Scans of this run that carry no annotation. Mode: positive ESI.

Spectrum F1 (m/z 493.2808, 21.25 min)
high (above 30% of base peak): 413.323, 184.073. mid (5-30%): 104.107, 414.327. low (below 5%): 235.169, 413.226, 86.097.

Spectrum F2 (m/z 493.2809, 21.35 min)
high (above 30% of base peak): 413.323. mid (5-30%): 184.073, 104.107, 414.326. low (below 5%): 413.228, 86.097.

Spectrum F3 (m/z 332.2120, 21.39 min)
high (above 30% of base peak): 332.212, 270.270, 98.985, 304.865, 260.875. mid (5-30%): 269.267, 303.867, 286.853, 259.877, 268.263, 271.272. low (below 5%): 242.864, 285.856, 176.988, 67.006, 100.989, 258.878, 210.058, 302.866, 174.939, 322.838, 91.055, 57.071, 180.864, 69.070, 240.269.

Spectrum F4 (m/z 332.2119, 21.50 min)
high (above 30% of base peak): 332.212, 270.270, 98.985, 304.864. mid (5-30%): 260.874, 269.267, 303.867, 259.877, 268.263, 286.854, 271.273. low (below 5%): 242.864, 176.990, 258.877, 285.855, 302.867, 57.070, 210.056, 81.070, 95.086, 100.989, 121.101, 135.117, 91.054, 228.066, 69.070.

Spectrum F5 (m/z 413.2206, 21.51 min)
high (above 30% of base peak): 311.189. mid (5-30%): 329.200, 293.178, 312.193, 301.141. low (below 5%): 367.217, 59.050.

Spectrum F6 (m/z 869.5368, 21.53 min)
high (above 30% of base peak): 869.537. mid (5-30%): 559.251, 737.495. low (below 5%): 738.498, 560.255, 66.964, 427.209.

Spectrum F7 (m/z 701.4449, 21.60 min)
high (above 30% of base peak): 335.169, 391.195, 353.180, 387.201. mid (5-30%): 311.258, 211.008, 409.206, 361.185, 373.183, 417.212, 465.232, 334.174, 336.172, 405.212, 317.147, 83.050, 379.196, 392.197. low (below 5%): 627.409, 199.008, 388.203, 135.117, 95.086, 390.200, 104.107, 229.019, 354.183, 371.239.

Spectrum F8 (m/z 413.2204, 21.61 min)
high (above 30% of base peak): 311.189. mid (5-30%): 329.200, 293.178, 312.192. low (below 5%): 367.215, 330.202.

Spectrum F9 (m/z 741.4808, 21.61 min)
high (above 30% of base peak): 311.189. mid (5-30%): 367.215, 293.178, 329.200, 413.267, 312.193. low (below 5%): 413.219, 104.108.

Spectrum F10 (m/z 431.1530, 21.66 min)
high (above 30% of base peak): 194.940. mid (5-30%): 192.942, 193.943, 245.031, 98.985, 311.258, 259.047, 231.016. low (below 5%): 213.002, 385.190, 311.187, 195.940, 273.063, 81.070, 209.084, 195.068, 176.929, 383.173, 83.086, 95.086, 184.073, 69.070.

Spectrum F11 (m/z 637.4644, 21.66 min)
high (above 30% of base peak): 309.203. mid (5-30%): 311.257, 317.144, 192.942, 194.939, 97.102, 351.249. low (below 5%): 69.071, 89.060, 81.070, 321.144, 310.207, 453.134, 335.154, 90.977, 104.107, 57.070.

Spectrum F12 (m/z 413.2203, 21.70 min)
high (above 30% of base peak): 311.189. mid (5-30%): 329.200, 293.178, 312.192. low (below 5%): 367.215.

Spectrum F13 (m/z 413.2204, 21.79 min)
high (above 30% of base peak): 311.189. mid (5-30%): 293.178, 329.200, 312.193. low (below 5%): 367.216, 301.141.

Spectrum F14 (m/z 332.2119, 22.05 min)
high (above 30% of base peak): 332.212, 270.270, 98.985. mid (5-30%): 304.864, 260.875, 269.267, 303.867, 268.263, 286.853, 271.272, 259.878, 104.107. low (below 5%): 176.989, 86.097, 69.071, 57.071, 81.070, 242.864, 258.877, 172.031, 210.056, 302.867, 71.086, 135.117, 95.086, 285.857, 240.268, 184.073.

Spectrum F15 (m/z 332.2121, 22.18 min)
high (above 30% of base peak): 332.212, 270.270, 98.985. mid (5-30%): 304.864, 260.875, 269.267, 303.867, 268.264, 286.854, 259.878, 271.272. low (below 5%): 104.107, 210.056, 176.989, 242.864, 57.071, 69.070, 302.868, 86.097, 258.877, 285.857, 172.032, 97.101, 91.055, 272.984, 240.268, 228.067, 81.071.

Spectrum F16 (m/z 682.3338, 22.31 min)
high (above 30% of base peak): 336.325. mid (5-30%): 337.330, 104.107, 306.315, 511.145. low (below 5%): 318.316, 86.097, 172.032, 614.242.

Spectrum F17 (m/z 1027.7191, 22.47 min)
high (above 30% of base peak): 451.318, 599.392. mid (5-30%): 452.321, 600.395. low (below 5%): 104.107.

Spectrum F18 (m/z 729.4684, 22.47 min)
high (above 30% of base peak): 451.318, 301.141. mid (5-30%): 452.321, 104.107. low (below 5%): 302.144.

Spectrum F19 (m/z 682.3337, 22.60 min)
high (above 30% of base peak): 336.326. mid (5-30%): 337.330, 104.107, 306.316, 451.318. low (below 5%): 336.366, 318.317, 523.169, 184.074.

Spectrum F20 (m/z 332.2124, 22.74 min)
high (above 30% of base peak): 332.212, 270.270, 98.985, 304.865, 260.875. mid (5-30%): 269.267, 286.854, 303.868, 259.878, 268.263, 271.272. low (below 5%): 242.864, 258.878, 176.989, 210.056, 100.989, 285.858, 302.867, 91.055, 180.864, 241.867, 256.130, 228.066, 240.268, 57.071.

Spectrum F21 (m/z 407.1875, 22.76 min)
high (above 30% of base peak): 333.151. mid (5-30%): 334.154, 89.060, 331.135, 57.071. low (below 5%): 71.086, 133.086, 389.178, 129.052, 184.073, 81.070, 351.162, 85.102, 95.086, 83.086, 59.050.

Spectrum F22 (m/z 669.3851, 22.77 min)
high (above 30% of base peak): 589.427. mid (5-30%): 343.142, 590.428, 184.073, 589.333, 341.144, 277.217. low (below 5%): 344.145, 104.107, 317.128, 325.132, 342.150.

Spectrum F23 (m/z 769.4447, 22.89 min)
high (above 30% of base peak): 321.141, 339.152. mid (5-30%): 320.145, 319.141, 338.155, 395.179, 337.154, 322.143, 311.258, 217.196, 235.206. low (below 5%): 318.130, 104.107, 340.155, 83.086, 377.167, 317.125, 81.070, 97.101.

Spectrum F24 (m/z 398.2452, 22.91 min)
high (above 30% of base peak): 161.029. mid (5-30%): 313.222, 162.031, 314.225, 295.212, 163.027, 331.233, 296.214, 179.040. low (below 5%): 311.258, 332.235, 315.221, 143.019, 133.035.

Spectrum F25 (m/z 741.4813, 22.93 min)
high (above 30% of base peak): 311.189. mid (5-30%): 367.216, 329.200, 293.178, 413.267, 312.193. low (below 5%): 413.218, 385.223, 104.107.

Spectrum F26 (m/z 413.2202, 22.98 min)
high (above 30% of base peak): 311.189. mid (5-30%): 329.200, 293.178, 312.192. low (below 5%): 367.215.

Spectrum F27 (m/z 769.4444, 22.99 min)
high (above 30% of base peak): 321.141, 339.152. mid (5-30%): 320.145, 319.139, 338.155, 337.154, 395.179, 235.206, 322.144, 311.258, 377.168. low (below 5%): 66.981, 318.126, 217.195, 394.180, 104.107, 83.086, 340.155, 317.127, 97.101, 111.117.

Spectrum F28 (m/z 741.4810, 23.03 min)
high (above 30% of base peak): 311.189. mid (5-30%): 367.215, 329.200, 293.178, 413.266, 312.192, 104.107. low (below 5%): 184.074, 301.140, 413.218, 385.226, 368.218.

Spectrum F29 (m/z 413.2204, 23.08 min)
high (above 30% of base peak): 311.189. mid (5-30%): 329.200, 293.178, 312.193. low (below 5%): 367.215.

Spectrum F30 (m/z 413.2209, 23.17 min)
high (above 30% of base peak): 311.189. mid (5-30%): 293.178, 329.200, 395.331, 312.192, 377.320. low (below 5%): 95.086, 173.133, 367.215, 109.102, 201.164, 81.070, 147.117, 151.148, 137.133, 149.132, 121.101.

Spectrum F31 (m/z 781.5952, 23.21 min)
high (above 30% of base peak): 453.334. mid (5-30%): 351.250, 454.338, 104.107.

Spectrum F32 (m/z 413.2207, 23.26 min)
high (above 30% of base peak): 311.189. mid (5-30%): 293.178, 329.200, 312.192, 395.331. low (below 5%): 367.215, 301.141, 377.322.

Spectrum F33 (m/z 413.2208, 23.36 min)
high (above 30% of base peak): 311.189. mid (5-30%): 293.178, 329.200, 312.193, 367.215. low (below 5%): 395.331, 301.142.

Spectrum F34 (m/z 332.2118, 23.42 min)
high (above 30% of base peak): 332.212, 270.270, 98.985, 304.864, 260.875. mid (5-30%): 269.267, 303.867, 268.264, 286.855, 313.329, 259.878, 271.273, 60.045. low (below 5%): 242.864, 176.989, 258.879, 81.071, 285.856, 57.071, 95.086, 67.055, 240.268, 135.117, 302.867, 121.101, 83.086, 210.056, 322.840.

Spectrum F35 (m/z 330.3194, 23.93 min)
high (above 30% of base peak): 268.263, 269.267. mid (5-30%): 98.985. low (below 5%): 302.867, 258.877, 270.270.

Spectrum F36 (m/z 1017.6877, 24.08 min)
high (above 30% of base peak): 184.073, 104.107. mid (5-30%): 496.340, 478.328. low (below 5%): 86.097, 185.077.

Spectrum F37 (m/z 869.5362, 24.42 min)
high (above 30% of base peak): 869.539. mid (5-30%): 104.107, 737.491. low (below 5%): 559.255, 282.855, 184.074, 212.025, 302.363, 247.091, 396.760, 233.068, 174.137, 336.841.

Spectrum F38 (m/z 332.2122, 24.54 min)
high (above 30% of base peak): 332.212, 270.270, 98.985, 304.865. mid (5-30%): 260.875, 269.267, 303.867, 286.854, 259.877, 268.263, 271.273. low (below 5%): 176.989, 242.863, 258.878, 302.866, 285.858, 95.086, 57.071, 180.864, 91.055, 121.101, 210.056, 322.838, 81.070.

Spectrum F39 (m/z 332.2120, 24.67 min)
high (above 30% of base peak): 332.212, 270.270, 98.985, 304.864. mid (5-30%): 260.875, 269.266, 303.867, 286.854, 268.263, 259.877, 289.114, 271.273, 305.218, 303.184, 242.863. low (below 5%): 285.173, 81.070, 176.989, 57.071, 135.117, 121.101, 285.857, 95.086, 258.877, 307.124, 302.866, 109.101, 210.056.

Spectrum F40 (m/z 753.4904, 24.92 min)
high (above 30% of base peak): 585.425, 725.495, 613.456. mid (5-30%): 104.107, 726.503, 586.432, 753.486, 668.462. low (below 5%): 710.481, 86.097, 682.489, 611.442, 180.088, 237.165, 169.073, 404.250, 238.155, 172.951, 69.070, 155.092.

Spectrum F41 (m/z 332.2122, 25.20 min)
high (above 30% of base peak): 332.212, 270.270, 98.985, 304.864, 260.875. mid (5-30%): 269.267, 303.867, 286.854, 259.877, 268.263, 271.273, 289.114, 305.217, 303.184. low (below 5%): 285.173, 71.086, 242.863, 95.086, 307.124, 285.856, 176.990, 258.877, 57.071, 287.097, 135.116, 302.867, 121.101, 83.086.

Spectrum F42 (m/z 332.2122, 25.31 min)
high (above 30% of base peak): 332.212, 270.270, 304.864, 98.985, 260.875. mid (5-30%): 269.267, 303.867, 286.854, 259.877, 268.263, 271.273, 242.864. low (below 5%): 305.218, 57.071, 173.012, 303.183, 258.878, 289.113, 285.857, 95.086, 71.086, 176.989, 180.863, 285.174, 302.866, 109.102, 81.070, 191.023.

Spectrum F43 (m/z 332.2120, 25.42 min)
high (above 30% of base peak): 332.212, 270.270, 98.985, 304.865. mid (5-30%): 260.875, 269.267, 303.868, 286.854, 268.263, 259.877, 271.272. low (below 5%): 57.071, 242.864, 258.878, 285.858, 95.086, 305.216, 289.114, 176.989, 173.012, 303.184, 69.070, 81.070, 109.101, 71.086, 104.107, 86.097, 121.102.

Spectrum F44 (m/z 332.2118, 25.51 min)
high (above 30% of base peak): 332.212, 270.270, 98.985. mid (5-30%): 304.865, 260.875, 269.267, 303.868, 286.854, 259.877, 268.263, 271.272. low (below 5%): 242.864, 57.071, 176.989, 258.877, 104.108, 285.857, 71.086, 81.070, 69.070, 289.115, 83.086, 95.086, 302.868, 305.216, 322.839, 180.863, 303.184.

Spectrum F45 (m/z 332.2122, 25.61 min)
high (above 30% of base peak): 332.212, 270.270, 304.864, 98.985. mid (5-30%): 260.875, 269.267, 303.867, 259.877, 286.854, 268.263, 271.273. low (below 5%): 242.864, 57.071, 285.857, 176.990, 258.877, 104.107, 95.086, 302.867, 69.070, 81.070, 303.183, 285.173, 322.838, 86.097, 180.864, 71.086, 289.114.

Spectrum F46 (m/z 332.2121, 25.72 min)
high (above 30% of base peak): 332.212, 270.270, 98.985, 304.864. mid (5-30%): 260.875, 269.267, 303.867, 259.878, 286.854, 271.272, 268.263. low (below 5%): 176.989, 258.877, 242.864, 285.856, 66.930, 57.071, 302.865, 104.107, 95.086, 210.056, 71.086, 174.939, 180.864, 81.070.

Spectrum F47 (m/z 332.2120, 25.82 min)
high (above 30% of base peak): 332.212, 270.270, 98.985, 304.864, 260.875. mid (5-30%): 269.267, 303.868, 259.877, 286.854, 271.273, 268.263. low (below 5%): 242.864, 285.857, 176.990, 258.877, 302.867, 57.071, 180.863, 104.107, 91.055, 174.940, 322.840, 83.086, 67.055, 81.070, 95.086, 305.218, 69.070.

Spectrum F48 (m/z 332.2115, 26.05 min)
high (above 30% of base peak): 332.212, 270.270, 304.865, 98.985, 260.875. mid (5-30%): 269.267, 303.867, 259.877, 286.854, 268.263, 271.273. low (below 5%): 242.864, 176.989, 285.858, 258.877, 57.071, 81.070, 174.939, 95.086, 69.070, 91.055, 100.989, 83.086, 302.867, 322.839, 180.864, 67.015, 210.056.

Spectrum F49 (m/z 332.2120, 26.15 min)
high (above 30% of base peak): 332.212, 270.270, 98.985, 304.865, 260.875. mid (5-30%): 269.267, 303.867, 286.854, 259.878, 268.263, 271.273, 242.863. low (below 5%): 285.859, 176.989, 258.877, 81.070, 302.867, 174.939, 57.071, 95.086, 67.055, 240.270, 180.864, 100.989, 241.867.

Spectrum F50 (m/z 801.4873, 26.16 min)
high (above 30% of base peak): 190.107, 450.137. low (below 5%): 172.097, 451.141, 184.073, 262.081, 86.097, 554.885, 203.007, 735.672.

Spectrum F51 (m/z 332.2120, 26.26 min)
high (above 30% of base peak): 332.212, 270.270, 304.864, 260.875, 98.985. mid (5-30%): 269.267, 303.867, 286.854, 259.877, 268.263, 271.273, 242.863. low (below 5%): 258.877, 285.857, 81.070, 302.867, 57.071, 95.086, 66.933, 176.989, 180.863, 322.839, 240.268, 210.056, 174.939, 100.988, 91.054, 121.101.

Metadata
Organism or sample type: Bathymodiolus azoricus
Acquired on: Q Exactive
Preparation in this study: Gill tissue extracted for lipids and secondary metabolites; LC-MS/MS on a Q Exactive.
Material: gill tissue
Title: Bathymodiolus comp
MassIVE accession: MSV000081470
